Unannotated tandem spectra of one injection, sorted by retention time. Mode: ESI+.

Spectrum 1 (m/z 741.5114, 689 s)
BIG PEAKS (50-100%): 599.5055 / 741.5060
MID-SIZE PEAKS (10-50%): 233.1714 / 253.1002 / 269.2442 / 270.2245 / 277.1616 / 286.1826 / 316.2302 / 319.2616 / 386.2091 / 463.2727 / 464.2727 / 479.0366 / 531.2292 / 571.4993 / 574.3273 / 601.4970 / 639.0097 / 684.5659 / 685.4219 / 697.4204

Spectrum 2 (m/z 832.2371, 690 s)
BIG PEAKS (50-100%): 239.0944 / 299.0612 / 355.0714
MID-SIZE PEAKS (10-50%): 221.0841 / 225.0421 / 281.0542 / 282.0500 / 285.0127 / 301.0556 / 326.9649 / 341.0199 / 357.0670 / 359.0283 / 400.9771 / 415.0359 / 416.0283 / 417.0293 / 429.0951 / 554.2910 / 623.5123 / 829.6002 / 830.6165

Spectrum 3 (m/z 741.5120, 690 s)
BIG PEAKS (50-100%): 741.5038
MID-SIZE PEAKS (10-50%): 325.2397 / 359.0272 / 463.2772 / 464.2904 / 599.5037 / 600.5047 / 621.4206 / 677.9406 / 681.0002 / 685.4402 / 735.9567
SMALL PEAKS (0-10%): 219.1336 / 251.2307 / 309.1747 / 409.2323 / 441.2841 / 451.3140 / 599.7183 / 601.3315 / 633.4600 / 665.4678

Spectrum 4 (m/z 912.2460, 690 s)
BIG PEAKS (50-100%): 239.0919 / 355.0754 / 356.0704 / 357.0633 / 360.0259 / 431.0876
MID-SIZE PEAKS (10-50%): 221.0814 / 240.0966 / 268.9948 / 300.0673 / 301.0587 / 358.0647 / 359.0281 / 359.0674 / 415.0350 / 417.0293 / 418.0347 / 421.9999 / 429.1049 / 430.0889 / 491.0449 / 852.7383

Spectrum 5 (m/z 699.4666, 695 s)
BIG PEAKS (50-100%): 641.5023
MID-SIZE PEAKS (10-50%): 359.0294 / 561.4840 / 642.5150
SMALL PEAKS (0-10%): 223.0656 / 266.1444 / 291.1583 / 299.1096 / 313.1789 / 335.1232 / 348.1881 / 350.1984 / 350.9799 / 355.0674 / 360.0317 / 380.3021 / 435.0159 / 461.2440 / 467.3051 / 621.4100 / 638.4719 / 643.5209

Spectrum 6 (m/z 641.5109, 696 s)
BIG PEAKS (50-100%): 641.5113
MID-SIZE PEAKS (10-50%): 223.0611 / 299.1723 / 309.2753 / 309.3298 / 325.2053 / 327.2195 / 327.3429 / 339.2943 / 341.2913 / 371.2376 / 384.2336 / 518.1751 / 540.0037 / 571.2926 / 583.4384 / 605.4420 / 639.4464 / 639.5963
SMALL PEAKS (0-10%): 205.1030 / 407.1129 / 434.4112

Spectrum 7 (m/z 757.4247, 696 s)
BIG PEAKS (50-100%): 641.5194
MID-SIZE PEAKS (10-50%): 184.0674 / 223.0032 / 289.2317 / 331.2638 / 344.1727 / 345.1620 / 621.5244 / 642.5104 / 643.5129 / 754.5676
SMALL PEAKS (0-10%): 212.2313 / 233.1877 / 237.1989 / 327.2366 / 535.9460 / 621.4802 / 639.5797 / 688.6097 / 701.5616 / 742.6686 / 755.5459

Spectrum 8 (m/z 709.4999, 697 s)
BIG PEAKS (50-100%): 641.5106
MID-SIZE PEAKS (10-50%): 213.1653 / 580.3524 / 642.5043 / 643.5218 / 687.1292 / 706.5064 / 706.6409 / 707.5328
SMALL PEAKS (0-10%): 214.0646 / 295.0971 / 327.2115 / 410.9923 / 411.2845 / 426.3246 / 454.2229 / 597.4852 / 650.4409 / 671.1268 / 688.1349 / 706.6059 / 707.3792

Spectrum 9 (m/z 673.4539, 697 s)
BIG PEAKS (50-100%): 671.4233
MID-SIZE PEAKS (10-50%): 257.0328 / 264.1635 / 300.0633 / 320.1114 / 329.2475 / 345.2292 / 357.2880 / 390.3740 / 431.3174 / 460.2685 / 495.2555 / 508.3768 / 549.3698 / 587.3007 / 606.5505 / 615.5052 / 616.5070 / 617.5843 / 628.5381 / 656.6059 / 670.5289

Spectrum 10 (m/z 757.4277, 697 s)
BIG PEAKS (50-100%): 641.5101 / 642.5156
MID-SIZE PEAKS (10-50%): 230.2052 / 266.9990 / 298.0508 / 312.1612 / 323.1981 / 465.0383 / 582.3796 / 595.4407 / 603.4052 / 621.4894 / 642.6054 / 718.5980 / 754.5645 / 755.5195
SMALL PEAKS (0-10%): 195.1036 / 415.0516 / 450.0997 / 709.7119 / 710.5573 / 722.5596

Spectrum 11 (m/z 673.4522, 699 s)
BIG PEAKS (50-100%): 615.4897 / 671.4271
MID-SIZE PEAKS (10-50%): 216.0480 / 263.0424 / 283.2595 / 331.1394 / 362.3457 / 371.2748 / 391.3827 / 403.1848 / 435.2036 / 573.4836 / 583.5836 / 615.5436 / 615.5700 / 616.5054 / 617.5348 / 646.9196 / 652.6365 / 656.5759 / 671.4979 / 671.6099

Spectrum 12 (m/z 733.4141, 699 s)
BIG PEAKS (50-100%): 615.4987
MID-SIZE PEAKS (10-50%): 288.1531 / 300.2016 / 353.1035 / 437.3889 / 443.7759 / 483.1469 / 595.4707 / 615.4411 / 616.4986 / 619.5554 / 718.7338 / 719.5228 / 720.5795 / 721.9877 / 730.7083 / 731.5508
SMALL PEAKS (0-10%): 337.1168 / 350.3034 / 594.9407 / 596.4816 / 730.5573

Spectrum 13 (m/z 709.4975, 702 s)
BIG PEAKS (50-100%): 641.5131
MID-SIZE PEAKS (10-50%): 311.2897 / 355.1490 / 431.3560 / 433.3138 / 454.2158 / 505.3345 / 523.2908 / 552.3348 / 558.3542 / 579.3604 / 580.3519 / 642.5356 / 643.5121 / 707.1597 / 707.5873 / 709.4990
SMALL PEAKS (0-10%): 503.2908 / 506.8858 / 592.7401 / 677.6502 / 707.5001

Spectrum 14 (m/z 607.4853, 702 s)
BIG PEAKS (50-100%): 215.0476
MID-SIZE PEAKS (10-50%): 216.0484 / 271.1078 / 289.1179 / 330.2514 / 355.0592 / 605.4235
SMALL PEAKS (0-10%): 179.1261 / 217.0597 / 271.2231 / 325.2873 / 329.2467 / 396.2929 / 439.3004 / 505.3659 / 575.4838 / 604.3976 / 605.3536

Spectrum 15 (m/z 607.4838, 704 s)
BIG PEAKS (50-100%): 215.0491 / 271.1079
MID-SIZE PEAKS (10-50%): 176.0631 / 216.0549 / 272.1083 / 299.0624 / 327.3445 / 329.2427 / 344.9661 / 386.3300 / 476.2974 / 478.9858 / 547.5860 / 589.3270 / 605.4452
SMALL PEAKS (0-10%): 337.2783 / 400.9576 / 539.4343 / 551.4019 / 563.4228 / 587.4732 / 604.3111

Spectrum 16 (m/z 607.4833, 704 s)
BIG PEAKS (50-100%): 215.0470 / 271.1101 / 605.4282
MID-SIZE PEAKS (10-50%): 198.0478 / 216.0479 / 375.9583 / 395.2378 / 486.9798 / 517.5092 / 604.3453 / 604.4278 / 605.5037 / 605.5584
SMALL PEAKS (0-10%): 219.2584 / 237.9920 / 273.1213 / 310.3020 / 375.2039 / 384.3087 / 438.3934 / 542.4529 / 569.4547

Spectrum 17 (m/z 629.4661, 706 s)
BIG PEAKS (50-100%): 629.4647
MID-SIZE PEAKS (10-50%): 285.0080 / 489.3208
SMALL PEAKS (0-10%): 224.0670 / 243.1118 / 269.2483 / 271.1060 / 299.0596 / 301.2876 / 311.3092 / 349.1480 / 350.1555 / 355.0703 / 363.1298 / 430.0872 / 433.2493 / 490.3218 / 565.3875 / 599.1945 / 599.4844 / 627.4375 / 627.9335

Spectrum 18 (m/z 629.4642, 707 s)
BIG PEAKS (50-100%): 489.3063 / 629.4600
MID-SIZE PEAKS (10-50%): 233.0680 / 271.1090 / 272.1116 / 281.0476 / 293.0883 / 300.0513 / 327.1834 / 327.2372 / 339.1863 / 355.0823 / 359.0169 / 420.1494 / 433.2361 / 459.3870 / 571.3432 / 626.4951 / 627.2483 / 627.4398
SMALL PEAKS (0-10%): 356.0722 / 627.3358

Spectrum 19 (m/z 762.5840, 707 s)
BIG PEAKS (50-100%): 762.5835
MID-SIZE PEAKS (10-50%): 247.2056 / 271.1106 / 323.1610 / 360.2069 / 475.3131 / 482.3504 / 482.3898 / 487.3207 / 599.4984 / 621.4785 / 650.4532 / 651.4661 / 697.2407 / 713.4503
SMALL PEAKS (0-10%): 184.0707 / 316.9911 / 506.3517 / 536.3199 / 590.9510 / 636.4575 / 707.5411

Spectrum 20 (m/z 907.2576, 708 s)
BIG PEAKS (50-100%): 239.0920 / 355.0701 / 359.0255 / 429.0861
MID-SIZE PEAKS (10-50%): 207.0291 / 221.0851 / 225.0489 / 281.0608 / 285.0252 / 299.0573 / 300.0693 / 356.0700 / 357.0658 / 360.0276 / 361.0214 / 361.0464 / 418.9729 / 490.0475 / 522.2448 / 624.3270 / 668.5076 / 847.5187

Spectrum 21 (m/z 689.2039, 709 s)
BIG PEAKS (50-100%): 239.0970 / 341.0174 / 355.0716 / 357.0703 / 359.0262 / 360.0316 / 361.0286 / 685.4318
MID-SIZE PEAKS (10-50%): 221.0852 / 285.0106 / 286.0090 / 287.0079 / 342.0228 / 343.0178 / 356.0680 / 358.0694 / 362.0306 / 431.0862 / 686.4396 / 686.4763 / 686.8036 / 687.1267

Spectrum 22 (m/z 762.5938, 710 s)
BIG PEAKS (50-100%): 599.5000 / 762.5848
MID-SIZE PEAKS (10-50%): 291.2732 / 300.1967 / 306.0945 / 328.9731 / 408.2256 / 446.2507 / 456.9218 / 474.3300 / 484.2990 / 621.4816 / 622.4835 / 635.4186 / 650.4692 / 661.2404 / 704.6321 / 719.4709 / 720.4780 / 733.9857 / 759.5701 / 760.5117

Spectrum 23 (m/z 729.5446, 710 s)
BIG PEAKS (50-100%): 729.5468
MID-SIZE PEAKS (10-50%): 267.2027 / 271.1133 / 281.3095 / 529.0154 / 564.2905 / 659.4837 / 694.6708 / 727.4864 / 727.5864
SMALL PEAKS (0-10%): 317.2081 / 320.9919 / 350.3233 / 399.2658 / 411.3284 / 449.3019 / 461.0120 / 549.1369 / 569.0862 / 583.5492 / 695.3441 / 717.2981

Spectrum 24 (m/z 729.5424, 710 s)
BIG PEAKS (50-100%): 729.5425
MID-SIZE PEAKS (10-50%): 727.4780
SMALL PEAKS (0-10%): 184.9825 / 193.9946 / 237.1638 / 247.2000 / 271.1193 / 285.1753 / 300.0563 / 336.2574 / 377.3357 / 392.2945 / 400.3499 / 411.2589 / 412.2926 / 438.2166 / 642.5330 / 672.6573 / 685.4340 / 712.5386 / 727.5885 / 727.7807

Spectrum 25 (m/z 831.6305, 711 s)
BIG PEAKS (50-100%): 831.6325
MID-SIZE PEAKS (10-50%): 356.0655 / 370.3686 / 415.0560 / 733.0734 / 771.6271
SMALL PEAKS (0-10%): 285.0876 / 309.2816 / 337.2203 / 400.9893 / 430.2837 / 479.1655 / 576.2791 / 611.0051 / 623.4916 / 657.5053 / 719.4647 / 774.1282 / 789.5161 / 798.5867 / 828.1976 / 829.5884

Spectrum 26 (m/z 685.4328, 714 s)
BIG PEAKS (50-100%): 685.4347
MID-SIZE PEAKS (10-50%): 359.0247 / 361.0256 / 447.2933
SMALL PEAKS (0-10%): 219.1033 / 225.0392 / 236.1497 / 239.1035 / 283.0287 / 313.1597 / 341.0257 / 343.0041 / 360.0251 / 397.3731 / 400.9910 / 409.7701 / 412.1694 / 488.3340 / 554.3619 / 666.4883 / 682.5216 / 683.5194

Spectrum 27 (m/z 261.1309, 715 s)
BIG PEAKS (50-100%): 173.0829 / 186.0878 / 205.0444 / 220.1001 / 228.8930

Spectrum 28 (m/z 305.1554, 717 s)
BIG PEAKS (50-100%): 305.1585
MID-SIZE PEAKS (10-50%): 189.0514 / 217.8783 / 303.1440
SMALL PEAKS (0-10%): 199.1201 / 202.0847 / 212.8818 / 223.9081 / 261.1021 / 286.2137

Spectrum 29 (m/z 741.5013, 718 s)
BIG PEAKS (50-100%): 741.4952
MID-SIZE PEAKS (10-50%): 167.9993 / 193.0455 / 245.2279 / 248.2166 / 263.2430 / 281.1995 / 333.1298 / 396.3804 / 431.3297 / 454.2220 / 525.0222 / 540.3311 / 570.1812 / 599.4916 / 680.0726 / 738.6595 / 739.4656
SMALL PEAKS (0-10%): 233.1737 / 317.2053 / 655.9777 / 739.4244

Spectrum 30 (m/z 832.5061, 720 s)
BIG PEAKS (50-100%): 832.5067
MID-SIZE PEAKS (10-50%): 258.0121 / 517.1046 / 576.2820 / 599.4816 / 614.5731 / 721.4697 / 829.5350 / 829.6033 / 830.5783
SMALL PEAKS (0-10%): 247.1995 / 265.0543 / 355.0638 / 371.2367 / 391.0804 / 440.2222 / 511.3105 / 708.5391 / 735.5168 / 775.5823 / 784.3834 / 806.5375

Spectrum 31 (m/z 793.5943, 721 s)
BIG PEAKS (50-100%): 793.5953
MID-SIZE PEAKS (10-50%): 195.0977 / 513.3534 / 576.4981 / 621.4814
SMALL PEAKS (0-10%): 195.0098 / 355.3383 / 378.3097 / 449.3053 / 465.2425 / 491.3697 / 515.3290 / 538.0489 / 577.4973 / 597.8930 / 599.4985 / 608.4698 / 622.4855 / 695.4591 / 731.4513 / 774.4928 / 791.4496

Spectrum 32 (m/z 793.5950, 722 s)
BIG PEAKS (50-100%): 793.5954
MID-SIZE PEAKS (10-50%): 513.3508 / 514.3639
SMALL PEAKS (0-10%): 195.0940 / 297.0860 / 321.1451 / 465.2513 / 492.3795 / 576.5024 / 577.5168 / 578.5186 / 599.4999 / 621.5897 / 692.0940 / 692.9959 / 708.6733 / 713.5134 / 739.5645 / 775.0423 / 791.5621 / 791.6271 / 792.0262

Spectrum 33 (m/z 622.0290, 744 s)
BIG PEAKS (50-100%): 622.0312
MID-SIZE PEAKS (10-50%): 282.8563 / 428.5259 / 443.8661 / 471.4216 / 552.6096
SMALL PEAKS (0-10%): 246.8277 / 340.8566 / 384.3167 / 393.9803 / 400.7226 / 411.3580 / 448.2357 / 455.9948 / 464.3270 / 509.2141 / 516.2345 / 519.2710 / 520.0070 / 534.8447 / 536.6703 / 540.0037

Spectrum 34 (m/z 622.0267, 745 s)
BIG PEAKS (50-100%): 622.0298
MID-SIZE PEAKS (10-50%): 410.6911
SMALL PEAKS (0-10%): 214.9186 / 287.9451 / 341.1764 / 375.2857 / 375.3329 / 393.0089 / 407.2521 / 423.0566 / 439.7012 / 457.2169 / 462.7173 / 477.6576 / 490.8163 / 497.2363 / 502.1533 / 507.7408 / 536.7367 / 540.0393 / 541.0082 / 584.6088

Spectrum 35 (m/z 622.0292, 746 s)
BIG PEAKS (50-100%): 622.0325
MID-SIZE PEAKS (10-50%): 210.9669 / 330.8188 / 349.8712 / 362.2477 / 365.1956 / 371.3663 / 394.1695 / 395.8286 / 397.8528 / 412.7978 / 415.8230 / 453.2001 / 454.9701 / 474.8875 / 476.3061 / 497.7951 / 517.0320 / 540.0090 / 540.0804 / 547.7092
SMALL PEAKS (0-10%): 521.0648

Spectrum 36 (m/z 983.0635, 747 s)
BIG PEAKS (50-100%): 922.0062
MID-SIZE PEAKS (10-50%): 192.0037 / 344.8994 / 389.7994 / 473.4482 / 768.7741 / 801.2017 / 802.5300 / 844.6910 / 877.7956 / 921.9335 / 923.0070
SMALL PEAKS (0-10%): 232.9294 / 480.0195 / 501.1120 / 613.8503 / 687.5543 / 723.6425 / 792.8969 / 795.0508 / 924.2830 / 943.9799

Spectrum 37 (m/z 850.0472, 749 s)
BIG PEAKS (50-100%): 808.0028
MID-SIZE PEAKS (10-50%): 173.9519 / 737.7960
SMALL PEAKS (0-10%): 214.9156 / 232.0734 / 497.7576 / 530.1291 / 536.7155 / 572.6970 / 583.6818 / 623.3467 / 625.7493 / 627.9365 / 630.5946 / 640.9023 / 661.9956 / 667.1711 / 766.0847 / 792.7511 / 809.9890 / 810.0454 / 816.2904

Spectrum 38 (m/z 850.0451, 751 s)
BIG PEAKS (50-100%): 807.9930
MID-SIZE PEAKS (10-50%): 354.1234 / 379.0251 / 485.2419 / 501.0032 / 553.6425 / 595.3959 / 612.2303 / 636.7471 / 674.1698 / 675.6830 / 675.8069 / 677.0047 / 693.2431 / 708.2939 / 721.0167 / 809.0261 / 813.9983
SMALL PEAKS (0-10%): 462.8215 / 590.6997 / 662.7043 / 808.1645

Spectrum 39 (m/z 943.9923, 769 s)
BIG PEAKS (50-100%): 943.9967
MID-SIZE PEAKS (10-50%): 635.8168 / 717.5777 / 742.5780
SMALL PEAKS (0-10%): 185.0413 / 336.0145 / 552.8199 / 564.7559 / 578.0056 / 593.7322 / 604.8757 / 616.8068 / 621.6769 / 690.8980 / 729.1098 / 736.6295 / 750.6119 / 759.7758 / 774.6979 / 801.8860 / 807.8542 / 942.4568

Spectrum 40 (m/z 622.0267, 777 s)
BIG PEAKS (50-100%): 622.0241
MID-SIZE PEAKS (10-50%): 289.9503 / 372.3962 / 415.9737 / 458.7766 / 477.9855 / 553.8607
SMALL PEAKS (0-10%): 191.9706 / 258.9547 / 282.8828 / 341.2442 / 345.0439 / 346.9259 / 372.0391 / 413.9749 / 430.9812 / 435.8671 / 455.9867 / 469.1513 / 481.3776 / 558.0261 / 618.4113

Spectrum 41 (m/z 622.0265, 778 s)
BIG PEAKS (50-100%): 622.0276
MID-SIZE PEAKS (10-50%): 351.9678 / 408.8576 / 417.3450 / 477.9926 / 540.0090 / 558.0049
SMALL PEAKS (0-10%): 244.9020 / 246.1333 / 291.9905 / 331.9423 / 336.9441 / 413.9852 / 415.9699 / 438.0291 / 442.9007 / 478.1412 / 491.1802 / 507.1988 / 516.6907 / 530.8768 / 541.0168

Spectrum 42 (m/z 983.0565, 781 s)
BIG PEAKS (50-100%): 922.0120
MID-SIZE PEAKS (10-50%): 251.1276 / 359.8550 / 635.6045 / 659.1052 / 726.6544 / 923.0135 / 923.0850 / 923.9901
SMALL PEAKS (0-10%): 710.8672 / 748.7306 / 828.6547 / 861.5694

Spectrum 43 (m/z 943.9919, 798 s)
BIG PEAKS (50-100%): 943.9937
SMALL PEAKS (0-10%): 225.1418 / 325.2154 / 389.9094 / 405.1614 / 453.4721 / 483.1459 / 547.7043 / 754.7616 / 760.8102 / 768.3638 / 808.8889 / 823.9896 / 867.8801 / 930.3268

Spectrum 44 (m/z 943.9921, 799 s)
BIG PEAKS (50-100%): 943.9982
MID-SIZE PEAKS (10-50%): 183.0604 / 650.9110
SMALL PEAKS (0-10%): 102.0795 / 475.9340 / 519.0080 / 540.7717 / 619.5607 / 636.0148 / 648.8665 / 705.9719 / 735.7619 / 749.2831 / 752.8593 / 758.0100 / 769.2598 / 788.9064 / 814.8436 / 854.7616 / 879.9333 / 903.0114 / 921.9915

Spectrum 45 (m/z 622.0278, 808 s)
BIG PEAKS (50-100%): 622.0277
MID-SIZE PEAKS (10-50%): 473.8571 / 528.9684 / 540.0081
SMALL PEAKS (0-10%): 211.0030 / 254.9232 / 316.1435 / 345.8416 / 375.8463 / 387.9943 / 408.8376 / 410.8365 / 421.8419 / 431.4826 / 477.9957 / 491.9296 / 509.4926 / 540.1233 / 558.0013 / 559.0309 / 572.8351 / 615.0530

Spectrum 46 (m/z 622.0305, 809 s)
BIG PEAKS (50-100%): 622.0284
MID-SIZE PEAKS (10-50%): 350.8905 / 477.9930
SMALL PEAKS (0-10%): 216.9008 / 292.9124 / 325.2457 / 348.9845 / 369.0459 / 415.9796 / 420.9867 / 465.8717 / 471.8448 / 511.8433 / 530.8774 / 540.0090 / 558.0117 / 604.2922 / 610.8012

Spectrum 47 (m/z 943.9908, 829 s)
BIG PEAKS (50-100%): 943.9901
MID-SIZE PEAKS (10-50%): 614.9567 / 756.7698
SMALL PEAKS (0-10%): 568.9003 / 606.0104 / 610.9053 / 622.7861 / 652.6774 / 671.2356 / 684.5859 / 690.0026 / 713.6229 / 717.7443 / 722.7422 / 743.6833 / 784.7552 / 834.5943 / 850.8215 / 864.7960

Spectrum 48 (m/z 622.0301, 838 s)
BIG PEAKS (50-100%): 622.0319
MID-SIZE PEAKS (10-50%): 331.9682 / 352.8478 / 507.8690 / 558.0165
SMALL PEAKS (0-10%): 222.8909 / 308.7929 / 318.9394 / 356.7536 / 370.9506 / 373.2649 / 393.9631 / 406.9336 / 413.9778 / 427.9100 / 448.0303 / 459.4609 / 477.9930 / 493.1013 / 525.8476 / 540.1058 / 544.8193

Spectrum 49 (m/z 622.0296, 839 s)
BIG PEAKS (50-100%): 540.0088 / 622.0298
MID-SIZE PEAKS (10-50%): 332.9442 / 422.8204 / 434.8868 / 437.7961 / 477.9903 / 502.7627 / 558.0236
SMALL PEAKS (0-10%): 334.9530 / 353.9001 / 372.9757 / 373.9655 / 377.0226 / 384.8439 / 388.9016 / 398.9658 / 416.8871 / 435.8530 / 475.9844 / 494.8554 / 565.1068

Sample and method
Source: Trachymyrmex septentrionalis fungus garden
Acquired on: maXis
Extract: dichloromethane/methanol
Method: C18 reversed phase, ESI, maXis Q-TOF
Material: fungus garden
Title: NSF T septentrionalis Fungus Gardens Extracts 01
